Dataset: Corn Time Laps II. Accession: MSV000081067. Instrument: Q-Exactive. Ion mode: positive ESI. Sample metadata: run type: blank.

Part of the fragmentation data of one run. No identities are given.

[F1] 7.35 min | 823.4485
156.9636 (15), 325.2125 (16), 453.2393 (8), 475.2187 (19), 755.4598 (100)

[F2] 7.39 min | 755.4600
124.9377 (6), 156.9638 (21), 184.0734 (3), 196.9952 (7), 325.2113 (23), 453.2387 (14), 475.2196 (25), 755.4602 (100)

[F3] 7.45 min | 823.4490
156.9637 (13), 325.2111 (21), 453.2377 (10), 475.2201 (18), 755.4589 (100)

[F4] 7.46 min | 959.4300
123.0654 (6), 130.0595 (5), 156.9639 (8), 303.7666 (5), 325.2103 (10), 453.2396 (10), 475.2222 (9), 755.4603 (100)

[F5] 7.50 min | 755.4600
124.9374 (4), 156.9638 (20), 196.9956 (6), 325.2111 (26), 453.2378 (15), 475.2189 (24), 600.5103 (3), 755.4601 (100)

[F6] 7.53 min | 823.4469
156.9639 (14), 325.2105 (20), 453.2376 (9), 475.2217 (20), 755.4602 (100)

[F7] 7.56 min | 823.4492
156.9640 (9), 325.2112 (22), 453.2376 (9), 475.2204 (23), 755.4600 (100)

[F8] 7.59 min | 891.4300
156.9630 (14), 183.2166 (4), 325.2104 (19), 431.7747 (5), 453.2386 (6), 454.4991 (4), 475.2212 (15), 552.2284 (5), 755.4592 (100)

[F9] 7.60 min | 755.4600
124.9376 (6), 156.9639 (19), 196.9948 (8), 325.2113 (27), 453.2392 (13), 475.2194 (24), 600.5073 (2), 687.4420 (3), 755.4597 (100)

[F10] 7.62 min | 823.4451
156.9641 (14), 196.9957 (4), 325.2113 (19), 453.2380 (12), 475.2183 (15), 755.4597 (100)

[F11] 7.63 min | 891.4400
156.9637 (14), 325.2117 (15), 453.2368 (7), 475.2216 (11), 540.7091 (4), 755.4594 (100)

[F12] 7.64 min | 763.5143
101.0710 (100), 120.9662 (10), 164.0082 (11), 367.2453 (4), 622.4900 (6)

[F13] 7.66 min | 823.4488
156.9630 (16), 325.2105 (16), 453.2365 (9), 475.2208 (20), 755.4589 (100)

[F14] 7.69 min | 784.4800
86.0964 (13), 124.9997 (6), 167.9796 (6), 184.0732 (100), 185.0769 (8), 784.4802 (16)

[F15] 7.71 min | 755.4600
86.0965 (5), 124.9374 (6), 124.9999 (3), 156.9638 (20), 184.0732 (34), 185.0770 (5), 196.9946 (5), 325.2108 (25), 419.1945 (2), 453.2375 (13), 475.2192 (24), 600.5106 (4), 755.4598 (100)

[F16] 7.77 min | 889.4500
188.9271 (4), 313.2725 (11), 333.1512 (11), 335.1662 (100), 471.1598 (36), 575.5017 (14)
